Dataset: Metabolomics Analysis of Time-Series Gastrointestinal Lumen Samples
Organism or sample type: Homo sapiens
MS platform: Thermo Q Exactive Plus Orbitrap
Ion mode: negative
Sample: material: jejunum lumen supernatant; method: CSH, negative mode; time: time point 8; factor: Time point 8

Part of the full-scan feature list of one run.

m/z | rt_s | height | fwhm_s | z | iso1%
359.0751 | 22 | 6.2e5 | 1 | - | -
160.8402 | 22 | 6.2e5 | 2 | - | -
337.0913 | 22 | 5.9e5 | 2 | - | -
153.0175 | 22 | 5.8e5 | 2 | - | -
162.8372 | 22 | 5.3e5 | 2 | - | -
277.0551 | 22 | 5.0e5 | 2 | - | -
195.0508 | 22 | 4.0e5 | 1 | - | -
132.8660 | 22 | 3.8e5 | 3 | - | -
273.0603 | 22 | 3.6e5 | 1 | - | -
529.1327 | 22 | 3.4e5 | 1 | - | -
403.0321 | 22 | 3.1e5 | 1 | - | -
195.0281 | 22 | 2.8e5 | 2 | - | -
125.8982 | 22 | 2.6e5 | 12 | - | -
251.0547 | 22 | 2.4e5 | 2 | - | -
134.8632 | 22 | 2.4e5 | 2 | - | -
157.0126 | 22 | 2.3e5 | 3 | - | -
181.0489 | 22 | 1.9e5 | 2 | - | -
383.0964 | 22 | 1.8e5 | 1 | - | -
199.0597 | 22 | 1.5e5 | 2 | - | -
411.0007 | 22 | 1.5e5 | 2 | - | -
201.0753 | 22 | 1.3e5 | 2 | - | -
367.0110 | 22 | 1.3e6 | 2 | - | -
429.0111 | 22 | 8.3e5 | 2 | 1 | 25
274.9854 | 22 | 7.4e5 | 2 | - | -
258.9905 | 22 | 7.3e5 | 2 | - | -
393.1171 | 22 | 4.5e5 | 2 | - | -
242.9953 | 22 | 4.5e5 | 1 | - | -
270.9904 | 22 | 4.5e5 | 2 | - | -
273.1556 | 22 | 4.2e5 | 2 | - | -
255.8207 | 22 | 4.1e5 | 2 | - | -
173.0801 | 22 | 4.1e5 | 3 | - | -
285.0060 | 22 | 2.5e5 | 1 | - | -
159.0646 | 22 | 2.2e5 | 2 | - | -
209.0440 | 22 | 2.2e5 | 2 | - | -
351.0705 | 22 | 1.8e5 | 2 | - | -
171.0646 | 22 | 1.3e5 | 2 | - | -
283.2627 | 22 | 1.2e5 | 6 | - | -
246.9904 | 23 | 9.6e5 | 2 | - | -
203.0003 | 23 | 9.4e5 | 1 | - | -
261.1329 | 23 | 9.3e5 | 2 | - | -
204.9797 | 23 | 8.5e5 | 2 | - | -
186.1119 | 23 | 8.1e5 | 2 | - | -
245.0111 | 23 | 7.7e5 | 2 | - | -
261.0061 | 23 | 6.4e5 | 2 | - | -
245.1491 | 23 | 5.7e5 | 2 | - | -
257.0112 | 23 | 5.0e5 | 2 | - | -
275.0217 | 23 | 3.9e5 | 2 | - | -
335.1120 | 23 | 3.6e5 | 2 | - | -
413.1616 | 23 | 3.5e5 | 2 | - | -
551.3020 | 23 | 3.0e5 | 2 | - | -
213.1226 | 23 | 2.7e5 | 2 | - | -
129.0539 | 23 | 2.4e5 | 3 | - | -
277.0703 | 23 | 2.4e5 | 3 | - | -
145.0488 | 23 | 1.8e5 | 3 | - | -
143.0695 | 23 | 1.7e5 | 3 | - | -
431.2265 | 23 | 1.6e5 | 1 | - | -
303.0860 | 23 | 1.4e5 | 3 | - | -
165.0539 | 23 | 1.4e5 | 3 | - | -
446.2889 | 23 | 9.9e5 | 2 | - | -
378.0998 | 23 | 9.1e5 | 2 | 1 | 29
214.1431 | 23 | 8.2e5 | 4 | - | -
481.2418 | 23 | 4.7e5 | 2 | - | -
293.1744 | 23 | 3.7e5 | 3 | - | -
200.1275 | 23 | 3.6e5 | 3 | - | -
329.0628 | 23 | 3.5e5 | 2 | - | -
790.4192 | 23 | 3.2e5 | 2 | - | -
159.1009 | 23 | 2.5e5 | 2 | - | -
124.5716 | 23 | 2.4e5 | 2 | - | -
465.1013 | 23 | 2.0e5 | 2 | - | -
243.1698 | 23 | 1.9e5 | 2 | - | -
125.0953 | 23 | 1.5e5 | 5 | - | -
271.0807 | 23 | 1.2e5 | 4 | - | -
114.9345 | 24 | 7.6e5 | 10 | - | -
227.0530 | 24 | 7.3e5 | 2 | - | -
311.1671 | 24 | 7.1e5 | 1 | - | -
116.9327 | 24 | 5.7e5 | 17 | - | -
147.0281 | 24 | 5.6e5 | 4 | - | -
325.1826 | 24 | 5.6e5 | 2 | - | -
221.0426 | 24 | 5.4e5 | 2 | - | -
407.2124 | 24 | 5.2e5 | 2 | - | -
217.0467 | 24 | 5.0e5 | 2 | - | -
239.0758 | 24 | 3.5e5 | 2 | - | -
135.0281 | 24 | 3.2e5 | 6 | - | -
239.0545 | 24 | 1.8e5 | 4 | - | -
209.0207 | 24 | 1.3e6 | 2 | - | -
623.1595 | 24 | 1.1e6 | 2 | - | -
398.0705 | 24 | 1.1e6 | 2 | - | -
243.0606 | 24 | 1.0e6 | 2 | - | -
283.0275 | 24 | 9.4e5 | 3 | - | -
253.0915 | 24 | 9.0e5 | 2 | - | -
347.0520 | 24 | 8.3e5 | 3 | - | -
131.0331 | 24 | 6.8e5 | 3 | - | -
293.0863 | 24 | 6.5e5 | 2 | - | -
207.0471 | 24 | 6.4e5 | 2 | - | -
373.0489 | 24 | 6.3e5 | 3 | - | -
279.0373 | 24 | 6.3e5 | 2 | - | -
143.0331 | 24 | 5.9e5 | 2 | - | -
275.0338 | 24 | 5.7e5 | 2 | - | -
267.1071 | 24 | 5.5e5 | 2 | - | -
221.0650 | 24 | 5.3e5 | 2 | - | -
433.1116 | 24 | 5.1e5 | 2 | 1 | 17
211.0178 | 24 | 4.9e5 | 2 | - | -
289.0696 | 24 | 4.6e5 | 6 | - | -
323.0966 | 24 | 4.5e5 | 2 | - | -
205.0507 | 24 | 4.3e5 | 2 | - | -
381.0782 | 24 | 4.0e5 | 3 | - | -
377.2708 | 24 | 3.8e5 | 2 | - | -
497.1068 | 24 | 3.5e5 | 2 | - | -
213.0151 | 24 | 3.4e5 | 1 | - | -
387.1115 | 24 | 3.3e5 | 1 | - | -
263.0759 | 24 | 3.3e5 | 2 | - | -
187.0402 | 24 | 3.2e5 | 3 | - | -
139.0052 | 24 | 3.2e5 | 2 | - | -
119.0332 | 24 | 3.0e5 | 2 | - | -
149.0438 | 24 | 2.8e5 | 3 | - | -
368.1334 | 24 | 2.8e5 | 1 | - | -
295.0210 | 24 | 2.7e5 | 1 | - | -
384.0472 | 24 | 2.6e5 | 4 | - | -
151.0243 | 24 | 2.5e5 | 2 | - | -
337.1126 | 24 | 2.2e5 | 2 | - | -
289.0547 | 24 | 2.2e5 | 2 | - | -
477.1374 | 24 | 2.1e5 | 3 | - | -
467.1169 | 24 | 2.0e5 | 3 | - | -
353.1065 | 24 | 1.9e5 | 2 | - | -
311.0757 | 25 | 1.3e6 | 4 | 1 | 17
212.0174 | 25 | 1.3e6 | 20 | - | -
305.0499 | 25 | 1.0e6 | 2 | - | -
309.0600 | 25 | 1.0e6 | 4 | - | -
383.0598 | 25 | 8.7e5 | 1 | - | -
180.0647 | 25 | 8.5e5 | 2 | - | -
337.0549 | 25 | 8.3e5 | 4 | - | -
323.0755 | 25 | 6.8e5 | 3 | - | -
307.0807 | 25 | 6.1e5 | 4 | - | -
161.0229 | 25 | 5.9e5 | 4 | - | -
269.0865 | 25 | 5.6e5 | 2 | - | -
253.0703 | 25 | 5.0e5 | 4 | - | -
279.0873 | 25 | 4.8e5 | 2 | - | -
177.0387 | 25 | 4.4e5 | 2 | - | -
195.0859 | 25 | 4.1e5 | 2 | - | -
393.0808 | 25 | 3.8e5 | 2 | - | -
116.0698 | 25 | 3.6e5 | 2 | - | -
352.1021 | 25 | 3.4e5 | 3 | - | -
344.1332 | 25 | 3.3e5 | 1 | - | -
191.0709 | 25 | 2.7e5 | 2 | - | -
245.0650 | 25 | 2.6e5 | 3 | - | -
197.0662 | 25 | 2.4e5 | 2 | - | -
495.0908 | 25 | 2.1e5 | 3 | - | -
261.0600 | 25 | 2.1e5 | 4 | - | -
241.0815 | 25 | 2.0e5 | 3 | - | -
355.1017 | 25 | 1.9e5 | 3 | - | -
497.1275 | 25 | 1.8e5 | 2 | - | -
125.0226 | 25 | 1.7e5 | 5 | - | -
350.0852 | 25 | 1.2e6 | 3 | 1 | 22
157.0852 | 25 | 8.9e5 | 2 | - | -
165.0400 | 25 | 8.5e5 | 2 | - | -
319.0806 | 25 | 7.4e5 | 4 | - | -
347.0965 | 25 | 7.1e5 | 1 | - | -
397.0766 | 25 | 6.1e5 | 4 | - | -
387.0243 | 25 | 5.6e5 | 1 | - | -
176.0336 | 25 | 4.9e5 | 4 | - | -
234.9740 | 25 | 4.2e5 | 2 | - | -
183.1010 | 25 | 2.7e5 | 3 | - | -
275.0759 | 25 | 2.7e5 | 2 | - | -
259.0446 | 25 | 2.6e5 | 2 | - | -
211.0821 | 25 | 2.4e5 | 1 | - | -
293.0653 | 25 | 2.3e5 | 4 | - | -
137.0226 | 25 | 2.2e5 | 3 | - | -
135.0341 | 25 | 2.2e5 | 15 | - | -
190.9969 | 25 | 2.0e5 | 3 | - | -
360.0707 | 25 | 1.8e5 | 4 | - | -
153.0539 | 26 | 1.1e6 | 3 | - | -
228.1590 | 26 | 8.4e5 | 4 | - | -
334.0915 | 26 | 5.1e5 | 3 | - | -
199.0402 | 26 | 3.4e5 | 3 | - | -
377.0971 | 26 | 3.2e5 | 3 | - | -
324.1775 | 26 | 2.4e5 | 2 | - | -
167.0332 | 26 | 1.8e5 | 7 | - | -
211.0231 | 26 | 1.7e5 | 3 | - | -
348.0706 | 26 | 1.0e6 | 3 | - | -
130.9424 | 26 | 2.4e5 | 2 | - | -
237.0755 | 26 | 2.2e5 | 6 | - | -
339.0703 | 26 | 1.9e5 | 2 | - | -
295.0807 | 26 | 1.5e5 | 6 | - | -
546.3020 | 26 | 8.5e5 | 2 | - | -
496.2712 | 26 | 5.8e5 | 2 | - | -
151.0382 | 26 | 5.8e5 | 5 | - | -
349.0546 | 26 | 5.4e5 | 3 | - | -
156.9891 | 26 | 4.8e5 | 5 | - | -
203.0809 | 26 | 4.7e5 | 4 | - | -
225.1591 | 26 | 4.4e5 | 2 | - | -
201.1117 | 26 | 3.6e5 | 4 | - | -
701.1689 | 26 | 3.3e5 | 3 | - | -
363.0702 | 26 | 3.1e5 | 2 | - | -
116.0747 | 26 | 2.6e5 | 2 | - | -
175.0229 | 26 | 2.5e5 | 4 | - | -
259.0598 | 26 | 2.5e5 | 4 | - | -
123.0433 | 26 | 2.4e5 | 2 | - | -
263.0546 | 26 | 2.3e5 | 2 | - | -
244.0634 | 26 | 2.2e5 | 5 | - | -
375.1060 | 26 | 2.2e5 | 2 | - | -
